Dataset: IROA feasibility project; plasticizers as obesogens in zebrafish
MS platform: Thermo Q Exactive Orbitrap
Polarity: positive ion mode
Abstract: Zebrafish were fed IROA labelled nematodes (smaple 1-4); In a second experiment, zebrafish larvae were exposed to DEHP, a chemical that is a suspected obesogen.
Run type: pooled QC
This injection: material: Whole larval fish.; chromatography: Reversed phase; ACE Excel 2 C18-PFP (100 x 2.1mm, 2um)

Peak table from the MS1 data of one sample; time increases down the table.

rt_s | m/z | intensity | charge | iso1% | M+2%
439 | 196.600 | 3.3e4 | - | - | -
440 | 161.064 | 4.1e4 | - | - | -
440 | 328.232 | 3.5e4 | - | - | -
440 | 300.201 | 2.3e5 | 1 | 13 | -
440 | 283.174 | 1.2e5 | 1 | 13 | -
440 | 305.156 | 1.2e5 | 1 | 15 | -
441 | 168.009 | 2.1e5 | 2 | 16 | -
441 | 87.026 | 7.3e4 | - | - | -
441 | 178.011 | 5.0e4 | - | - | -
441 | 349.973 | 4.4e4 | - | - | -
441 | 341.026 | 3.9e4 | - | - | -
441 | 305.984 | 3.7e4 | - | - | -
441 | 196.508 | 3.4e4 | - | - | -
441 | 279.052 | 2.0e5 | 1 | 11 | -
441 | 146.980 | 1.6e5 | - | - | -
441 | 335.010 | 1.4e5 | 1 | 12 | -
441 | 90.550 | 6.1e4 | - | - | -
441 | 189.520 | 5.7e4 | - | - | -
441 | 316.036 | 5.6e4 | 2 | 32 | -
441 | 209.034 | 3.9e4 | - | - | -
441 | 180.533 | 3.8e4 | - | - | -
441 | 169.025 | 3.7e4 | - | - | -
443 | 102.006 | 3.9e4 | - | - | -
443 | 199.128 | 4.1e4 | - | - | -
444 | 129.013 | 4.2e4 | - | - | -
444 | 120.008 | 3.9e4 | - | - | -
444 | 244.972 | 2.2e5 | 1 | 7 | 49
444 | 137.009 | 1.6e5 | - | - | -
444 | 131.516 | 1.3e5 | - | - | -
444 | 140.521 | 7.6e4 | - | - | -
444 | 221.006 | 3.4e4 | - | - | -
444 | 83.536 | 8.9e4 | - | - | -
445 | 302.194 | 4.7e4 | - | - | -
445 | 225.109 | 7.7e4 | - | - | -
445 | 70.514 | 4.7e4 | - | - | -
446 | 90.506 | 6.4e4 | - | - | -
446 | 102.062 | 3.9e4 | - | - | -
447 | 130.509 | 5.1e4 | - | - | -
447 | 96.526 | 5.1e4 | - | - | -
447 | 113.096 | 2.9e5 | 1 | 8 | -
447 | 90.548 | 9.3e4 | - | - | -
447 | 319.136 | 3.4e4 | - | - | -
447 | 83.037 | 7.5e4 | - | - | -
447 | 73.532 | 6.8e4 | - | - | -
448 | 83.536 | 8.2e4 | - | - | -
448 | 94.521 | 4.5e4 | - | - | -
448 | 314.180 | 4.2e4 | - | - | -
448 | 276.070 | 9.1e4 | 1 | 9 | -
448 | 254.087 | 6.1e4 | - | - | -
449 | 91.524 | 1.3e5 | - | - | -
449 | 83.536 | 8.3e4 | - | - | -
449 | 156.966 | 6.2e4 | - | - | -
449 | 186.019 | 5.6e4 | - | - | -
450 | 83.037 | 6.8e4 | - | - | -
450 | 154.990 | 8.6e4 | - | - | -
450 | 152.947 | 5.0e4 | - | - | -
450 | 136.112 | 3.3e4 | - | - | -
451 | 83.517 | 5.7e4 | - | - | -
451 | 74.060 | 1.4e5 | - | - | -
452 | 344.226 | 2.8e5 | 1 | 16 | -
452 | 349.183 | 9.5e4 | 1 | 13 | -
452 | 327.200 | 8.8e4 | 1 | 13 | -
452 | 77.999 | 6.5e4 | - | - | -
452 | 130.522 | 3.5e4 | - | - | -
453 | 102.063 | 3.8e4 | - | - | -
453 | 73.532 | 6.0e4 | - | - | -
453 | 83.536 | 8.1e4 | - | - | -
453 | 123.554 | 6.4e4 | - | - | -
453 | 111.522 | 4.7e4 | - | - | -
454 | 156.042 | 3.2e5 | - | - | -
454 | 128.950 | 3.4e4 | - | - | -
454 | 98.014 | 8.3e4 | - | - | -
454 | 83.037 | 6.0e4 | - | - | -
454 | 150.120 | 6.6e4 | - | - | -
454 | 90.507 | 5.0e4 | - | - | -
454 | 103.032 | 6.3e4 | - | - | -
455 | 194.175 | 1.7e5 | - | - | -
455 | 117.091 | 1.0e5 | - | - | -
455 | 91.524 | 1.0e5 | - | - | -
455 | 90.503 | 8.4e4 | - | - | -
455 | 94.546 | 5.2e4 | - | - | -
455 | 135.062 | 3.6e4 | - | - | -
455 | 113.017 | 3.5e4 | - | - | -
455 | 215.125 | 7.9e4 | - | - | -
455 | 109.522 | 5.4e4 | - | - | -
456 | 83.536 | 7.1e4 | - | - | -
456 | 187.126 | 6.8e4 | - | - | -
456 | 97.534 | 4.1e4 | - | - | -
456 | 172.102 | 9.9e4 | - | - | -
456 | 243.182 | 4.1e4 | - | - | -
456 | 131.106 | 1.2e5 | 1 | 9 | -
456 | 73.065 | 1.1e5 | - | - | -
456 | 166.144 | 8.5e4 | 1 | 10 | -
456 | 255.943 | 3.9e4 | - | - | -
457 | 77.999 | 5.5e4 | - | - | -
457 | 102.060 | 5.0e4 | - | - | -
457 | 103.037 | 4.3e4 | - | - | -
457 | 88.076 | 1.3e5 | - | - | -
457 | 104.030 | 2.3e5 | - | - | -
457 | 83.536 | 9.4e4 | - | - | -
457 | 70.514 | 5.0e4 | - | - | -
457 | 102.006 | 4.9e4 | - | - | -
458 | 173.030 | 6.1e4 | - | - | -
458 | 83.037 | 7.3e4 | - | - | -
458 | 149.023 | 3.8e4 | - | - | -
458 | 99.557 | 3.6e4 | - | - | -
458 | 89.507 | 1.9e5 | - | - | -
458 | 264.141 | 1.0e5 | - | - | -
458 | 113.035 | 7.2e4 | - | - | -
458 | 100.529 | 6.4e4 | - | - | -
458 | 177.058 | 4.0e4 | - | - | -
458 | 100.533 | 3.7e4 | - | - | -
458 | 171.006 | 3.7e4 | - | - | -
458 | 97.028 | 3.4e4 | - | - | -
458 | 106.539 | 3.2e4 | - | - | -
458 | 75.030 | 1.1e5 | - | - | -
458 | 123.040 | 5.3e4 | - | - | -
458 | 88.525 | 5.3e4 | - | - | -
458 | 74.096 | 4.9e4 | - | - | -
458 | 99.504 | 3.8e4 | - | - | -
459 | 252.078 | 7.7e4 | - | - | -
459 | 117.066 | 7.6e4 | - | - | -
459 | 108.518 | 7.3e4 | - | - | -
459 | 119.013 | 6.8e4 | - | - | -
459 | 292.067 | 2.1e5 | - | - | -
459 | 229.093 | 8.3e4 | - | - | -
459 | 246.073 | 3.3e5 | - | - | -
459 | 153.054 | 3.2e5 | - | - | -
459 | 146.091 | 2.2e5 | - | - | -
459 | 75.030 | 2.2e5 | - | - | -
459 | 209.199 | 1.0e5 | - | - | -
459 | 135.100 | 6.2e4 | - | - | -
459 | 120.078 | 4.7e4 | - | - | -
459 | 215.802 | 2.1e5 | - | - | -
459 | 235.106 | 2.0e5 | - | - | -
459 | 224.111 | 1.7e5 | - | - | -
459 | 138.091 | 1.6e5 | - | - | -
459 | 445.222 | 1.5e5 | - | - | -
459 | 412.206 | 1.4e5 | - | - | -
459 | 461.188 | 1.3e5 | - | - | -
459 | 420.224 | 3.2e5 | - | - | -
459 | 181.097 | 2.9e5 | - | - | -
459 | 168.571 | 2.9e5 | - | - | -
459 | 168.121 | 1.9e5 | - | - | -
459 | 114.073 | 1.9e5 | - | - | -
459 | 152.098 | 1.3e5 | - | - | -
459 | 146.060 | 1.1e5 | - | - | -
459 | 173.079 | 1.1e5 | - | - | -
459 | 96.061 | 5.2e4 | - | - | -
460 | 163.095 | 3.2e5 | - | - | -
460 | 124.084 | 2.6e5 | - | - | -
460 | 200.104 | 2.6e5 | - | - | -
460 | 154.087 | 1.6e5 | - | - | -
460 | 159.091 | 1.6e5 | - | - | -
460 | 124.076 | 6.2e4 | - | - | -
460 | 197.102 | 2.9e5 | - | - | -
460 | 260.098 | 2.1e5 | - | - | -
460 | 144.049 | 1.3e5 | - | - | -
460 | 469.206 | 9.9e4 | - | - | -
460 | 185.121 | 9.3e4 | - | - | -
460 | 676.312 | 5.8e4 | - | - | -
460 | 98.077 | 5.4e4 | - | - | -
460 | 133.084 | 4.6e4 | - | - | -
460 | 148.057 | 2.4e5 | - | - | -
460 | 453.241 | 1.6e5 | - | - | -
460 | 164.561 | 1.4e5 | - | - | -
460 | 130.065 | 1.1e5 | - | - | -
460 | 168.093 | 9.3e4 | - | - | -
460 | 140.107 | 8.9e4 | - | - | -
460 | 91.542 | 5.2e4 | - | - | -
460 | 253.085 | 8.2e4 | - | - | -
460 | 77.999 | 7.7e4 | - | - | -
460 | 79.520 | 1.0e5 | - | - | -
460 | 81.014 | 7.2e4 | - | - | -
460 | 84.057 | 6.7e4 | - | - | -
460 | 111.541 | 3.0e5 | - | - | -
460 | 100.029 | 2.0e5 | - | - | -
460 | 108.536 | 1.8e5 | - | - | -
460 | 286.109 | 1.1e5 | - | - | -
460 | 90.505 | 6.6e4 | - | - | -
460 | 137.987 | 5.3e4 | - | - | -
461 | 130.966 | 3.1e5 | - | - | -
461 | 108.518 | 6.2e4 | - | - | -
461 | 172.102 | 4.9e4 | - | - | -
461 | 161.003 | 4.4e4 | - | - | -
461 | 84.081 | 4.2e4 | - | - | -
461 | 130.008 | 4.0e4 | - | - | -
461 | 308.092 | 1.0e5 | - | - | -
461 | 193.142 | 5.9e4 | - | - | -
461 | 97.028 | 5.4e4 | - | - | -
461 | 147.031 | 4.3e4 | - | - | -
461 | 166.144 | 3.2e4 | - | - | -
461 | 198.209 | 3.5e4 | - | - | -
461 | 167.977 | 3.3e4 | - | - | -
461 | 257.147 | 6.1e4 | - | - | -
461 | 100.529 | 6.0e4 | - | - | -
461 | 88.525 | 4.5e4 | - | - | -
461 | 131.974 | 3.7e4 | - | - | -
461 | 114.026 | 3.5e4 | - | - | -
462 | 194.175 | 5.1e4 | - | - | -
462 | 131.106 | 4.1e4 | - | - | -
462 | 102.060 | 3.8e4 | - | - | -
462 | 90.507 | 5.3e4 | - | - | -
462 | 90.503 | 8.7e4 | - | - | -
462 | 195.099 | 3.7e4 | - | - | -
463 | 388.252 | 2.2e5 | 1 | 15 | -
463 | 98.984 | 2.0e5 | - | - | -
463 | 264.141 | 8.3e4 | 1 | 21 | -
463 | 393.207 | 6.2e4 | - | - | -
463 | 371.226 | 5.3e4 | - | - | -
463 | 70.514 | 4.5e4 | - | - | -
463 | 150.127 | 4.2e4 | - | - | -
463 | 215.124 | 7.7e4 | - | - | -
463 | 119.001 | 6.4e4 | - | - | -
463 | 97.534 | 4.5e4 | - | - | -
464 | 190.993 | 6.4e4 | - | - | -
464 | 164.994 | 4.3e4 | - | - | -
464 | 236.094 | 3.5e4 | - | - | -
464 | 73.532 | 6.4e4 | - | - | -
464 | 173.030 | 6.2e4 | - | - | -
464 | 150.014 | 5.8e4 | - | - | -
464 | 83.517 | 5.5e4 | - | - | -
464 | 94.521 | 5.5e4 | - | - | -
464 | 120.024 | 3.3e4 | - | - | -
465 | 111.117 | 3.3e5 | 1 | 10 | -
465 | 70.514 | 4.8e4 | - | - | -
465 | 159.970 | 5.9e4 | - | - | -
466 | 83.037 | 6.3e4 | - | - | -
466 | 102.063 | 3.7e4 | - | - | -
466 | 129.091 | 3.5e4 | - | - | -
466 | 90.548 | 9.3e4 | - | - | -
466 | 109.022 | 8.2e4 | - | - | -
466 | 223.093 | 4.0e4 | - | - | -
466 | 91.524 | 1.2e5 | - | - | -
466 | 125.059 | 5.0e4 | - | - | -
466 | 195.968 | 4.3e4 | - | - | -
467 | 82.022 | 1.8e5 | - | - | -
467 | 115.075 | 1.8e5 | 1 | 7 | -
467 | 243.183 | 1.0e5 | 2 | 36 | -
467 | 109.022 | 7.9e4 | - | - | -
467 | 83.517 | 4.9e4 | - | - | -
468 | 83.037 | 6.8e4 | - | - | -
468 | 102.008 | 4.5e4 | - | - | -
468 | 128.019 | 3.5e4 | - | - | -
468 | 239.125 | 3.4e4 | - | - | -
469 | 88.521 | 3.5e4 | - | - | -
469 | 132.475 | 3.4e4 | - | - | -
469 | 83.037 | 7.0e4 | - | - | -
469 | 248.094 | 4.9e4 | - | - | -
469 | 229.050 | 4.3e4 | - | - | -
469 | 204.138 | 3.8e4 | - | - | -
469 | 270.076 | 3.4e4 | - | - | -
469 | 124.037 | 3.4e4 | - | - | -
470 | 402.231 | 4.1e4 | - | - | -
470 | 224.127 | 3.3e4 | - | - | -
471 | 153.529 | 3.2e4 | - | - | -
471 | 209.066 | 1.7e5 | - | - | -
471 | 265.033 | 3.9e4 | - | - | -
471 | 89.507 | 1.8e5 | - | - | -
471 | 90.521 | 8.6e4 | - | - | -
471 | 90.506 | 7.0e4 | - | - | -
471 | 102.061 | 5.6e4 | - | - | -
472 | 158.096 | 3.3e5 | 1 | 13 | -
472 | 432.280 | 1.6e5 | 1 | 22 | -
472 | 83.517 | 5.7e4 | - | - | -
472 | 437.236 | 3.8e4 | - | - | -
472 | 415.251 | 3.8e4 | - | - | -
472 | 83.037 | 6.8e4 | - | - | -
473 | 217.049 | 3.2e5 | 1 | 7 | 4
473 | 236.130 | 7.9e4 | - | - | -
473 | 149.063 | 6.7e4 | - | - | -
473 | 119.013 | 6.1e4 | - | - | -
473 | 156.966 | 6.0e4 | - | - | -
473 | 258.113 | 7.9e4 | - | - | -
473 | 209.078 | 3.3e4 | - | - | -
473 | 83.537 | 6.8e4 | - | - | -
474 | 201.124 | 6.0e4 | - | - | -
474 | 218.984 | 5.5e4 | - | - | -
474 | 208.133 | 4.5e4 | - | - | -
474 | 111.541 | 1.9e5 | - | - | -
474 | 323.085 | 8.0e4 | - | - | -
474 | 157.055 | 5.7e4 | - | - | -
474 | 139.043 | 5.4e4 | - | - | -
474 | 102.061 | 5.3e4 | - | - | -
474 | 246.598 | 3.8e4 | - | - | -
474 | 76.039 | 3.8e4 | - | - | -
474 | 221.170 | 3.6e4 | - | - | -
474 | 99.556 | 3.6e4 | - | - | -
474 | 108.536 | 7.4e4 | - | - | -
474 | 113.036 | 6.1e4 | - | - | -
474 | 258.106 | 5.5e4 | - | - | -
474 | 107.033 | 4.8e4 | - | - | -
474 | 183.081 | 4.4e4 | - | - | -
474 | 99.558 | 3.7e4 | - | - | -
474 | 172.081 | 3.5e4 | - | - | -
474 | 100.533 | 3.4e4 | - | - | -
474 | 159.557 | 2.3e5 | 2 | 15 | -
474 | 74.060 | 1.9e5 | - | - | -
474 | 197.100 | 1.7e5 | - | - | -
474 | 144.992 | 7.0e4 | - | - | -
474 | 177.567 | 6.5e4 | - | - | -
474 | 148.048 | 5.0e4 | - | - | -
474 | 138.066 | 4.8e4 | - | - | -
475 | 77.999 | 6.3e4 | - | - | -
475 | 100.529 | 5.4e4 | - | - | -
475 | 89.035 | 4.9e4 | 1 | 11 | -
475 | 195.088 | 3.4e4 | - | - | -
476 | 156.042 | 3.3e5 | - | - | -
476 | 195.993 | 4.8e4 | - | - | -
476 | 73.532 | 6.1e4 | - | - | -
476 | 90.503 | 9.3e4 | - | - | -
476 | 83.517 | 6.4e4 | - | - | -
477 | 90.521 | 9.4e4 | - | - | -
477 | 247.107 | 4.0e4 | - | - | -
478 | 102.006 | 6.2e4 | - | - | -
479 | 70.514 | 4.0e4 | - | - | -
479 | 337.088 | 8.3e4 | 1 | 16 | -
479 | 83.517 | 5.6e4 | - | - | -
480 | 476.307 | 1.1e5 | 1 | 25 | -
480 | 90.503 | 9.1e4 | - | - | -
481 | 83.517 | 6.4e4 | - | - | -
481 | 82.022 | 1.6e5 | - | - | -
481 | 247.108 | 1.1e5 | 1 | 14 | -
481 | 90.549 | 1.0e5 | - | - | -
481 | 83.536 | 8.2e4 | - | - | -
482 | 144.020 | 4.4e4 | - | - | -
482 | 83.037 | 6.0e4 | - | - | -
482 | 155.118 | 3.2e4 | - | - | -
483 | 229.146 | 2.6e5 | 1 | 22 | 4
483 | 212.120 | 7.0e4 | 1 | 21 | -
483 | 182.107 | 8.3e4 | 2 | 26 | -
484 | 91.024 | 1.9e5 | - | - | -
485 | 73.532 | 7.4e4 | - | - | -
485 | 72.009 | 3.3e4 | - | - | -
485 | 158.040 | 3.3e4 | - | - | -
486 | 82.022 | 1.7e5 | - | - | -
486 | 73.532 | 6.1e4 | - | - | -
486 | 70.514 | 4.8e4 | - | - | -
486 | 83.037 | 5.7e4 | - | - | -
487 | 520.332 | 7.5e4 | 1 | 26 | -
487 | 83.517 | 5.7e4 | - | - | -
488 | 83.536 | 8.1e4 | - | - | -
488 | 146.093 | 7.8e4 | - | - | -
488 | 127.111 | 7.2e4 | - | - | -
488 | 109.101 | 6.3e4 | - | - | -
488 | 227.130 | 1.6e5 | - | - | -
488 | 153.111 | 1.5e5 | - | - | -
488 | 144.081 | 3.8e4 | - | - | -
488 | 102.062 | 5.8e4 | - | - | -
489 | 197.078 | 4.9e4 | - | - | -
489 | 149.023 | 1.6e5 | 1 | 11 | -
489 | 167.033 | 5.5e4 | - | - | -
489 | 82.022 | 1.7e5 | - | - | -
489 | 73.532 | 6.6e4 | - | - | -
489 | 269.171 | 3.9e4 | - | - | -
489 | 93.024 | 3.3e4 | - | - | -
490 | 330.204 | 8.9e4 | 1 | 19 | -
490 | 91.524 | 1.2e5 | - | - | -
490 | 83.517 | 6.4e4 | - | - | -
490 | 169.086 | 6.7e4 | - | - | -
491 | 90.507 | 6.4e4 | - | - | -
491 | 279.156 | 4.2e4 | - | - | -
491 | 152.947 | 5.5e4 | - | - | -
492 | 102.063 | 4.7e4 | - | - | -
492 | 91.528 | 3.6e4 | - | - | -
492 | 77.999 | 4.8e4 | - | - | -
493 | 82.022 | 1.5e5 | - | - | -
493 | 90.549 | 9.8e4 | - | - | -
493 | 229.097 | 5.1e4 | 1 | 8 | -
493 | 564.360 | 5.3e4 | - | - | -
494 | 82.022 | 1.6e5 | - | - | -
494 | 109.022 | 9.5e4 | - | - | -
494 | 73.532 | 6.7e4 | - | - | -
494 | 83.037 | 6.5e4 | - | - | -
494 | 342.085 | 5.3e4 | - | - | -
494 | 427.184 | 3.2e4 | - | - | -
495 | 199.987 | 2.6e5 | - | - | -
495 | 133.032 | 7.6e4 | - | - | -
495 | 89.507 | 2.0e5 | - | - | -
495 | 255.943 | 4.2e4 | - | - | -
495 | 170.117 | 3.5e4 | - | - | -
495 | 188.128 | 3.3e4 | - | - | -
495 | 99.014 | 9.1e4 | - | - | -
495 | 116.053 | 3.8e4 | - | - | -
496 | 234.132 | 9.1e4 | 1 | 13 | -
496 | 83.037 | 6.2e4 | - | - | -
496 | 102.062 | 5.5e4 | - | - | -
496 | 242.149 | 1.6e5 | - | - | -
496 | 91.524 | 1.2e5 | - | - | -
496 | 83.517 | 6.8e4 | - | - | -
497 | 90.550 | 7.4e4 | - | - | -
497 | 90.503 | 9.8e4 | - | - | -
497 | 270.116 | 6.9e4 | - | - | -
497 | 102.509 | 3.7e4 | - | - | -
497 | 211.094 | 3.5e4 | - | - | -
497 | 292.098 | 1.1e5 | 1 | 16 | -
498 | 102.060 | 7.2e4 | - | - | -
498 | 202.144 | 1.6e5 | - | - | -
499 | 83.037 | 6.4e4 | - | - | -
499 | 82.022 | 1.6e5 | - | - | -
